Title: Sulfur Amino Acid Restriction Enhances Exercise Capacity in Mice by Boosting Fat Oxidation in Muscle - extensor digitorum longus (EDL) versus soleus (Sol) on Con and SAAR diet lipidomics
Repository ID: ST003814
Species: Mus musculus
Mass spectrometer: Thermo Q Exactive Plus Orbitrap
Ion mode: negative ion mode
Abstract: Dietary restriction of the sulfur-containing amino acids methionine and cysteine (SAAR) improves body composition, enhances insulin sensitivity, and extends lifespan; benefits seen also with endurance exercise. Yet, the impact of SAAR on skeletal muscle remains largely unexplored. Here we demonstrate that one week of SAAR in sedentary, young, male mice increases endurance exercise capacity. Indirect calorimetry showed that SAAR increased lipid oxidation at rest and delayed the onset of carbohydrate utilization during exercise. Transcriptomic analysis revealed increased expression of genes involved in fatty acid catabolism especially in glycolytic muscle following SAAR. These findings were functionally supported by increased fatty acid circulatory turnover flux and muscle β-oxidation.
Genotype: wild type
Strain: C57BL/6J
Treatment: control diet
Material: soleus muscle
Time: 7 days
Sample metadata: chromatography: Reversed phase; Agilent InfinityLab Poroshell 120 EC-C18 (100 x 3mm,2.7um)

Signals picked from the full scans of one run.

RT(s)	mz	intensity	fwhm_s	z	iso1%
1141	744.279	9.7e4	21	-	-
1141	283.417	9.1e4	129	-	-
1141	490.303	7.3e4	67	-	-
1141	343.140	6.6e4	34	-	-
1141	801.843	6.5e4	21	-	-
1142	381.231	8.5e4	119	-	-
1142	961.770	7.6e4	13	-	-
1142	474.286	7.1e4	71	-	-
1142	438.177	7.1e4	36	-	-
1142	821.607	6.3e4	14	-	-
1142	503.228	6.0e4	14	-	-
1144	838.788	8.7e4	8	-	-
1144	927.947	7.8e4	13	1	66
1144	676.707	5.1e4	15	-	-
1144	201.904	4.9e4	10	-	-
1145	916.573	1.4e5	11	1	47
1145	742.998	8.9e4	35	-	-
1145	270.252	5.9e4	38	-	-
1147	794.761	1.7e5	13	1	43
1147	758.943	1.5e5	27	1	47
1147	767.689	8.1e4	158	-	-
1147	742.971	8.0e4	13	-	-
1147	283.118	7.5e4	99	-	-
1147	255.100	7.0e4	18	-	-
1148	987.787	1.7e5	17	1	66
1148	982.774	7.6e4	52	-	-
1148	325.311	6.3e4	41	-	-
1148	382.377	6.2e4	13	-	-
1148	734.954	6.0e4	14	-	-
1148	311.223	5.8e4	62	-	-
1148	301.166	5.7e4	27	-	-
1149	793.541	1.5e5	102	-	-
1149	675.704	1.1e5	36	-	-
1149	996.789	1.1e5	129	-	-
1149	744.268	8.8e4	17	-	-
1149	283.414	8.4e4	17	-	-
1149	267.144	7.9e4	108	-	-
1149	473.310	6.8e4	21	-	-
1149	885.675	6.4e4	7	-	-
1149	736.213	5.9e4	11	-	-
1149	341.270	5.6e4	17	-	-
1149	202.903	5.0e4	7	-	-
1151	213.186	7.9e4	36	-	-
1151	243.087	6.0e4	14	-	-
1151	343.213	5.7e4	17	-	-
1152	992.815	7.1e4	22	-	-
1152	832.481	5.8e4	15	-	-
1152	742.332	5.5e4	14	-	-
1152	978.799	5.1e4	20	-	-
1154	989.756	1.3e5	13	1	92
1154	981.770	1.1e5	158	-	-
1154	313.130	6.3e4	25	-	-
1155	761.312	8.0e4	22	-	-
1155	752.699	4.7e4	10	-	-
1156	535.546	1.4e5	11	-	-
1156	912.693	1.1e5	21	-	-
1156	760.276	1.0e5	18	-	-
1156	808.776	8.9e4	7	-	-
1156	713.586	7.7e4	25	-	-
1156	204.940	6.7e4	181	-	-
1156	805.611	5.7e4	10	-	-
1158	935.690	8.8e4	6	-	-
1158	425.258	5.8e4	21	-	-
1158	283.028	5.3e4	6	-	-
1159	861.676	1.8e5	11	1	79
1159	758.973	1.6e5	11	1	40
1159	963.786	8.8e4	13	1	56
1159	308.701	7.9e4	82	-	-
1159	384.171	7.7e4	11	-	-
1159	754.581	6.6e4	57	-	-
1159	401.181	6.6e4	32	-	-
1159	396.393	6.6e4	25	-	-
1159	935.877	6.2e4	8	-	-
1159	443.227	5.7e4	13	-	-
1161	479.185	6.9e4	66	-	-
1161	968.761	6.6e4	14	-	-
1161	661.917	5.7e4	15	-	-
1162	744.279	8.7e4	15	-	-
1162	857.594	8.1e4	66	-	-
1162	734.570	7.2e4	158	-	-
1162	969.995	6.9e4	18	-	-
1163	310.177	6.9e4	39	-	-
1163	344.678	6.5e4	38	-	-
1165	549.561	1.2e5	29	-	-
1165	631.470	7.5e4	36	-	-
1165	804.293	6.8e4	245	-	-
1165	461.145	6.3e4	32	-	-
1165	216.880	5.7e4	27	-	-
1166	221.852	9.2e4	249	-	-
1166	703.734	9.1e4	35	-	-
1166	425.364	6.7e4	192	-	-
1166	270.216	6.5e4	13	-	-
1166	767.688	6.4e4	8	-	-
1166	441.251	6.3e4	79	-	-
1166	479.323	5.7e4	14	-	-
1166	239.093	5.6e4	17	-	-
1166	299.202	5.6e4	21	-	-
1166	482.187	5.3e4	15	-	-
1168	340.684	1.5e5	147	-	-
1168	911.691	1.5e5	10	-	-
